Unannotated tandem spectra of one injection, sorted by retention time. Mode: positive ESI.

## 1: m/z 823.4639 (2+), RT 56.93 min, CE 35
1445.2191 16
1415.8724 5
1383.8336 6
1129.3303 10
1119.1207 16
1039.6879 100
991.2556 11
917.4738 11
908.6155 20
883.4979 10
809.7748 5
774.3034 13
765.7687 6
755.9565 8
719.9066 5
607.2092 25
475.0842 6
394.6862 7

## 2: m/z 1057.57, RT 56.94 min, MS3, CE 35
1039.7522 23
908.4122 81
880.7380 23
809.5001 26
763.6234 22
737.5065 12
585.7204 17
583.4738 100
567.5321 9
566.3544 17
555.2609 30
538.7896 9
475.3895 12
452.9812 8
425.0340 15
409.2232 19
326.3284 11
306.1639 7

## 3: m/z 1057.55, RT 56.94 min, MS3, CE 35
1040.5352 7
960.3403 7
908.6398 100
908.0289 7
880.6234 22
809.4568 26
781.4457 5
714.5402 5
583.3451 99
566.4246 7
555.1981 7
475.1870 7
472.4303 7
455.1914 12
453.0488 15
437.1034 5
427.4590 12
425.1891 7

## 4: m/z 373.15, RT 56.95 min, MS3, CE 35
344.6404 19
274.0086 100
246.1835 6

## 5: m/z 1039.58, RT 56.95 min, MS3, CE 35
1022.5741 12
1021.5723 9
942.4039 10
908.5413 100
880.6274 16
809.6281 50
797.6273 4
682.1232 7
667.5493 5
583.4725 100
567.3574 10
566.2042 30
538.3127 6
486.2163 7
472.3915 8
455.4001 30
453.0501 24
439.3595 6

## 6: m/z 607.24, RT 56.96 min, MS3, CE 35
579.2559 5
508.1813 100
480.3036 9
413.3277 9

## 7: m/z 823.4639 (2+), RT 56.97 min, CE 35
1258.9668 29
1106.4717 19
1065.3311 11
1039.5662 100
1015.8159 33
1015.2059 11
1009.5032 43
908.4144 12
899.8015 12
864.9511 12
800.5292 8
778.3699 16
742.2376 16
738.9273 9
726.2355 22
633.5638 14
607.2484 53
452.3123 9

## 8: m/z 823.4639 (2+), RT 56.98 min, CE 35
1237.7368 5
1189.2004 7
1138.6307 7
1061.3906 4
1039.5925 100
1021.5450 4
908.4634 13
757.8897 14
709.3653 4
607.2751 64
583.4942 3
508.2556 13
457.2774 4

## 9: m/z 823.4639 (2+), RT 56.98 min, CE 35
1190.5183 4
1189.5596 7
1139.7687 4
1138.5823 9
1040.6211 53
1039.6453 100
1021.5750 3
909.5748 9
908.5073 11
758.1596 26
749.1438 4
608.3907 17
607.2678 80
583.4072 4
508.2252 19
457.1523 4

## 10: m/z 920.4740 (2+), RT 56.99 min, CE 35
1830.4026 26
1595.7035 53
1522.8805 17
1351.5869 74
1349.4996 16
1280.6444 69
1278.5511 28
1105.7207 43
1052.6525 20
1034.5442 100
953.4333 31
887.5773 21
847.0231 20
834.0983 30
806.3466 45
735.3943 38
562.4609 14
560.3102 21

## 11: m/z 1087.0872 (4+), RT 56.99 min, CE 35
1999.1776 9
1998.2367 36
1986.3383 5
1985.1575 7
1971.3971 9
1968.6628 100
1963.1969 12
1962.1510 9
1951.9543 36
1941.1990 3
1939.4968 8
1932.4803 14
1920.6915 5
1906.3348 29
1885.3903 5
1877.2035 4
1772.9694 4
1709.6464 3

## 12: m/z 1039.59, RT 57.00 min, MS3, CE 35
1022.4839 8
1021.6675 23
908.6075 71
890.5964 7
880.6932 9
811.5211 7
809.5426 38
797.5636 7
583.3599 100
567.4048 9
566.3534 16
565.5079 10
550.0922 6
455.2597 16
453.1018 16
437.0516 7
427.3394 9
338.2165 6

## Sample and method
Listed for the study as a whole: food metagenome, blank sample
Acquired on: LTQ-FT (Thermo Fisher Scientific)
This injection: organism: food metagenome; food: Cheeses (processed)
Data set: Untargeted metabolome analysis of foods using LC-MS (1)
